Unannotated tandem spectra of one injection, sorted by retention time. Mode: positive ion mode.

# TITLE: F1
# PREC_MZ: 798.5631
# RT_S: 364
No.	Product m/z	Abund
1	798.5549	100
2	780.6499	1
3	780.6014	1
4	740.5584	1
5	740.5244	2
6	738.5490	3
7	657.5207	1
8	618.5874	1
9	613.5426	10
10	591.5355	4
11	391.2840	14
12	207.9989	4
13	184.0737	5
14	167.0405	1
15	149.0244	3
$$$$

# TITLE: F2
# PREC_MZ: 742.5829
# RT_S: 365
No.	Product m/z	Abund
1	742.5742	70
2	724.5726	100
3	601.5093	12
4	562.5163	34
5	546.5221	4
6	544.5060	37
7	532.5087	5
8	262.2538	19
$$$$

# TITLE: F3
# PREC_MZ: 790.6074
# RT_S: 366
No.	Product m/z	Abund
1	732.5526	100
2	605.5408	33
3	604.5359	7
4	603.5330	5
5	184.0732	13
$$$$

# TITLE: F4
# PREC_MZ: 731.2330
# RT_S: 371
No.	Product m/z	Abund
1	341.3596	5
2	185.0780	12
3	184.0728	100
$$$$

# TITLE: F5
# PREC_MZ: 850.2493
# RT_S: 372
No.	Product m/z	Abund
1	850.2512	100
2	833.5809	6
3	815.2145	15
4	792.5548	23
5	732.5600	19
6	665.5517	36
7	651.5302	13
8	623.5062	15
9	590.5765	7
10	590.5493	6
11	503.1074	5
12	445.1256	16
13	429.0921	13
14	371.1012	20
15	355.0703	36
16	341.0132	7
17	281.0520	10
18	184.0729	11
$$$$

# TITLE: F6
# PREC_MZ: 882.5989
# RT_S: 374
No.	Product m/z	Abund
1	882.5971	100
2	865.5849	3
3	782.5722	4
4	605.5489	29
5	184.0728	10
$$$$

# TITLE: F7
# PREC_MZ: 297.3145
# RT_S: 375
No.	Product m/z	Abund
1	280.1635	22
2	206.0906	19
3	150.0270	94
4	149.0236	100
5	122.0385	8
6	121.0351	5
7	57.0718	5
$$$$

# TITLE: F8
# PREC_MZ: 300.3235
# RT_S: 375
No.	Product m/z	Abund
1	300.3245	100
2	283.2245	1
3	283.1750	5
4	254.2842	24
5	239.9925	2
6	186.9988	1
7	130.9352	2
$$$$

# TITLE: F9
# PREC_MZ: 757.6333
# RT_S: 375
No.	Product m/z	Abund
1	755.5236	7
2	739.6354	14
3	628.5257	21
4	603.5540	8
5	603.5236	16
6	184.0727	100
$$$$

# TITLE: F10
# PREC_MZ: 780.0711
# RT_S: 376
No.	Product m/z	Abund
1	760.5799	53
2	759.5882	31
3	759.5586	64
4	758.5974	20
5	758.5623	49
6	755.5493	4
7	721.6007	4
8	721.5644	9
9	721.4759	100
10	623.5024	31
11	597.4848	62
12	575.5161	13
13	575.4888	13
14	185.0779	6
15	184.0729	45
16	146.9840	13
$$$$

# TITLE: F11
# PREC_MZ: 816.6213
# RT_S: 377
No.	Product m/z	Abund
1	816.6177	22
2	758.5694	100
3	631.5576	7
4	184.0733	12
$$$$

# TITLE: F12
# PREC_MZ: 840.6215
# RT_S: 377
No.	Product m/z	Abund
1	782.5704	27
2	699.5334	100
3	655.5652	20
$$$$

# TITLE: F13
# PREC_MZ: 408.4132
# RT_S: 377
No.	Product m/z	Abund
1	391.2852	68
2	390.4252	6
3	390.4013	5
4	390.3748	5
5	326.3436	33
6	310.3488	7
7	279.1632	17
8	261.1497	5
9	167.0341	21
10	149.0232	100
11	121.0254	4
12	71.0890	5
13	57.0742	4
$$$$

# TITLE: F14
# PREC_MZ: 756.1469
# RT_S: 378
No.	Product m/z	Abund
1	754.5632	31
2	739.5397	25
3	739.5079	9
4	697.4454	6
5	696.4561	9
6	627.5679	18
7	627.5392	100
8	612.5439	12
9	573.4763	33
10	550.4774	5
11	341.3027	6
12	185.0719	5
13	184.0715	84
$$$$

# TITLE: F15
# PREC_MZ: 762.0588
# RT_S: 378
No.	Product m/z	Abund
1	760.5571	6
2	582.5538	9
3	577.5258	20
4	577.4952	6
5	352.3908	12
6	187.0798	4
7	186.0781	23
8	185.0766	33
9	184.0735	100
10	124.9997	5
$$$$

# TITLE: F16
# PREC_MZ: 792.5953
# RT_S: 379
No.	Product m/z	Abund
1	651.5261	44
2	650.5217	6
3	607.5561	100
4	606.5538	22
5	605.5498	16
$$$$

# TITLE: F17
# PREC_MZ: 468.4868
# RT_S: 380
No.	Product m/z	Abund
1	468.4887	100
2	451.4486	13
3	450.5077	4
4	450.4658	5
5	450.4254	3
6	410.4566	11
7	410.4353	54
8	59.0644	22
$$$$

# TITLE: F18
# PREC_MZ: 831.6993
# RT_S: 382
No.	Product m/z	Abund
1	808.5837	7
2	772.4973	96
3	771.4984	9
4	648.5045	100
5	647.4984	16
6	626.5217	11
7	605.5472	19
8	227.0410	6
9	184.0734	66
$$$$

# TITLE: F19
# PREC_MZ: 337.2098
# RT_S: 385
No.	Product m/z	Abund
1	279.0991	9
2	254.1440	7
3	59.0632	100
$$$$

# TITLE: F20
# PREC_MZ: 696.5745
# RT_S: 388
No.	Product m/z	Abund
1	696.5729	100
2	653.4532	5
3	581.5401	3
4	555.4545	2
5	549.3120	2
6	534.5448	8
7	534.5176	3
8	518.5240	2
9	516.5391	2
10	516.5151	3
11	504.5144	2
12	342.4060	4
13	341.3932	2
14	340.3981	5
15	282.2798	2
16	264.2703	17
17	250.2558	13
18	184.0708	2
$$$$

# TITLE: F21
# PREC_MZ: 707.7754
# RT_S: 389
No.	Product m/z	Abund
1	707.7737	12
2	340.3934	100
3	184.0732	18
$$$$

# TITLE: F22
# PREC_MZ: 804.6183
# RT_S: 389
No.	Product m/z	Abund
1	746.5659	100
2	605.5452	82
3	184.0730	15
$$$$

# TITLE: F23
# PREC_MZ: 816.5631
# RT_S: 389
No.	Product m/z	Abund
1	816.5673	100
2	758.5646	8
3	675.5331	63
4	631.5645	80
5	184.0731	6
$$$$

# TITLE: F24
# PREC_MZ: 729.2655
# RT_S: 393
No.	Product m/z	Abund
1	711.5574	14
2	567.5672	25
3	567.5444	100
4	566.5659	41
5	566.5463	43
6	549.5513	48
7	549.5308	74
8	549.4937	20
9	548.5273	78
10	547.5350	61
11	390.2754	18
12	339.2930	16
13	311.2556	15
14	283.2780	18
15	266.2731	42
16	265.2688	63
17	264.2657	35
18	184.0734	72
$$$$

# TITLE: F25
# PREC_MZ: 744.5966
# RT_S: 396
No.	Product m/z	Abund
1	744.5892	100
2	726.5864	89
3	603.5244	9
4	582.5441	5
5	564.5346	46
6	548.5405	5
7	546.5241	38
8	534.5237	8
9	264.2688	19
10	252.2684	4
11	184.0735	24
$$$$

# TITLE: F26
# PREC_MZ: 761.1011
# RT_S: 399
No.	Product m/z	Abund
1	185.0754	12
2	184.0731	100
3	125.0002	11
4	86.0979	5
$$$$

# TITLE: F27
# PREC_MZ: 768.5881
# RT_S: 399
No.	Product m/z	Abund
1	768.5837	100
2	760.5864	3
3	627.5347	45
4	184.0731	15
$$$$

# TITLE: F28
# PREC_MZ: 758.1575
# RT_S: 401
No.	Product m/z	Abund
1	185.0748	8
2	184.0731	100
$$$$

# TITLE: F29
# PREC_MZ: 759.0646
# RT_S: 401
No.	Product m/z	Abund
1	759.0540	6
2	757.5640	5
3	735.5893	5
4	734.5736	5
5	185.0757	11
6	184.0722	100
$$$$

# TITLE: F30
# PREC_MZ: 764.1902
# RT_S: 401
No.	Product m/z	Abund
1	187.0806	6
2	186.0772	37
3	185.0765	38
4	184.0730	100
$$$$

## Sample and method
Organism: Mus musculus
This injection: treatment: control diet; material: dorsal root ganglia; strain: C57BL/6; time: 16 weeks of age
Title: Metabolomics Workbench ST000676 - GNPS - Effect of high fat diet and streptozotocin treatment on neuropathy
